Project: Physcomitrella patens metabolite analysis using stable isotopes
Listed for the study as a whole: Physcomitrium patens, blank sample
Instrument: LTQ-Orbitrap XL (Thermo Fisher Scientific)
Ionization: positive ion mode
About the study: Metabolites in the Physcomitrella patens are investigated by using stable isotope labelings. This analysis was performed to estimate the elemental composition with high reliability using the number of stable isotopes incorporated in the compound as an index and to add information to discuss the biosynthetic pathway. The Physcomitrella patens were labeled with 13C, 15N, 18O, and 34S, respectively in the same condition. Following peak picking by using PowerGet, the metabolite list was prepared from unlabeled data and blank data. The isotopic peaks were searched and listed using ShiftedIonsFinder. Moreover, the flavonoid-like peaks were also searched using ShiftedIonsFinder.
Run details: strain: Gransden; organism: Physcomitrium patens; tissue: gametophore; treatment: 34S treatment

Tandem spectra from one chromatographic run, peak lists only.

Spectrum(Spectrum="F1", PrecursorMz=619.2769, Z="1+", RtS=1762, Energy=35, peakList=[(398.239, 8), (428.322, 6), (438.242, 7), (456.259, 27), (464.122, 7), (470.188, 9), (482.106, 13), (573.292, 15), (591.162, 53), (601.150, 100)])

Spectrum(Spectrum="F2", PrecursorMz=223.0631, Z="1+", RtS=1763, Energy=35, peakList=[(207.083, 100), (208.090, 19), (209.032, 10)])

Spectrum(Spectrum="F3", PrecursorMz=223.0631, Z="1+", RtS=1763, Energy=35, peakList=[(183.039, 8), (207.199, 9), (208.120, 100), (210.083, 10)])

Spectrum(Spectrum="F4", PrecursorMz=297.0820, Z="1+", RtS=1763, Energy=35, peakList=[(281.096, 100)])

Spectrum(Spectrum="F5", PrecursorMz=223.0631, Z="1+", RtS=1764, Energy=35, peakList=[(209.061, 100), (211.038, 9)])

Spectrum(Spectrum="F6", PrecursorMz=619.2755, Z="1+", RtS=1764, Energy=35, peakList=[(428.351, 5), (438.214, 10), (456.124, 26), (464.237, 5), (470.194, 7), (482.211, 13), (573.160, 10), (591.203, 40), (601.229, 100)])

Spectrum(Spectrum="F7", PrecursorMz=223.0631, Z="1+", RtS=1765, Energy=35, peakList=[(207.072, 100), (208.163, 21), (209.043, 8)])

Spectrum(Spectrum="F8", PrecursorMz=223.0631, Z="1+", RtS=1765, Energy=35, peakList=[(183.060, 8), (207.073, 6), (208.088, 100), (210.043, 9)])

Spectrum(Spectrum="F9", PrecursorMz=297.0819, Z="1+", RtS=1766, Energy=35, peakList=[(281.047, 100)])

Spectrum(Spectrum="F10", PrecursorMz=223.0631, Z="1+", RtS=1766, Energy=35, peakList=[(209.066, 100), (211.031, 9)])

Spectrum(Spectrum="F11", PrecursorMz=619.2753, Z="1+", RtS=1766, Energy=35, peakList=[(398.259, 4), (428.300, 6), (438.242, 7), (456.189, 19), (464.169, 4), (470.253, 8), (481.952, 9), (573.282, 8), (591.258, 43), (601.236, 100)])

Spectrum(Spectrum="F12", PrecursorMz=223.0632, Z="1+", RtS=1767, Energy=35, peakList=[(207.094, 100), (208.167, 20), (209.033, 7)])

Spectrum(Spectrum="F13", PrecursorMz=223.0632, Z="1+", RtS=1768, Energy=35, peakList=[(182.952, 7), (207.031, 6), (208.100, 100), (210.103, 8)])

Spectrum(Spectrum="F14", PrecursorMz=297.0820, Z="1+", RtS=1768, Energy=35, peakList=[(281.090, 100)])

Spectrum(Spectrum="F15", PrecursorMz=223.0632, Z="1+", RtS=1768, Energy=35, peakList=[(209.055, 100), (211.010, 9)])

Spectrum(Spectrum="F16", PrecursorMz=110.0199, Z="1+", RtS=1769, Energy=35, peakList=[(67.904, 39), (91.882, 63), (108.047, 100)])

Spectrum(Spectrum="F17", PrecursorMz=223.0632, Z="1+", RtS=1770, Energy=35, peakList=[(207.030, 100), (208.071, 20), (209.110, 10)])

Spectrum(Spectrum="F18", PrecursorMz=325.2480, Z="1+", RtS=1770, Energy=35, peakList=[(255.305, 13), (272.226, 29), (273.251, 22), (290.268, 100), (291.247, 8), (307.299, 19), (308.210, 32)])

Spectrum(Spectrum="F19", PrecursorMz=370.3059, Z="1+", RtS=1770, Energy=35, peakList=[(325.242, 100)])

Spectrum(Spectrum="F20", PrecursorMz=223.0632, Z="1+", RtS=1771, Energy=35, peakList=[(182.953, 8), (207.263, 7), (208.098, 100), (210.038, 9)])

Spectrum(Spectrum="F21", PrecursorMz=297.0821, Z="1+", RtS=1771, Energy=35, peakList=[(281.110, 100)])

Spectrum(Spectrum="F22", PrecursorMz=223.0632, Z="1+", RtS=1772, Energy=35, peakList=[(207.079, 100), (208.078, 21), (209.031, 10)])

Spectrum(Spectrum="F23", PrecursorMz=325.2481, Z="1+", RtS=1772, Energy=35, peakList=[(255.284, 13), (262.318, 4), (272.228, 30), (273.330, 26), (290.224, 100), (291.238, 9), (307.315, 21), (308.225, 34)])

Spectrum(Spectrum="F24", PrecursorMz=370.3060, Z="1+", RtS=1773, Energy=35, peakList=[(325.260, 100)])

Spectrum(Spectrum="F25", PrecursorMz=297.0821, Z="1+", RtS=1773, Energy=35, peakList=[(281.080, 100)])

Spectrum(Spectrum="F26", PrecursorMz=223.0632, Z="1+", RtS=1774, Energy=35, peakList=[(183.086, 8), (207.233, 9), (208.096, 100), (210.075, 9)])

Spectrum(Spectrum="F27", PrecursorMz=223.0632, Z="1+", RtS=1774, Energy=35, peakList=[(207.031, 100), (208.085, 20), (209.088, 9)])

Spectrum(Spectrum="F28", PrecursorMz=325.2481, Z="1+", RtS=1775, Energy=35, peakList=[(255.254, 12), (272.218, 30), (290.250, 100), (291.273, 8), (307.217, 16), (308.247, 31)])

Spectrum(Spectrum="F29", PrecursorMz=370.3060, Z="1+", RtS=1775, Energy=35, peakList=[(325.268, 100)])

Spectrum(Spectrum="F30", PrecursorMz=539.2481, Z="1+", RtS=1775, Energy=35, peakList=[(179.186, 17), (189.129, 37), (197.226, 84), (207.219, 100), (231.167, 8), (235.249, 5), (255.299, 8), (273.201, 61), (291.213, 49), (437.260, 5), (444.947, 8), (455.253, 73), (481.301, 5), (495.355, 9), (503.169, 5), (521.165, 19)])
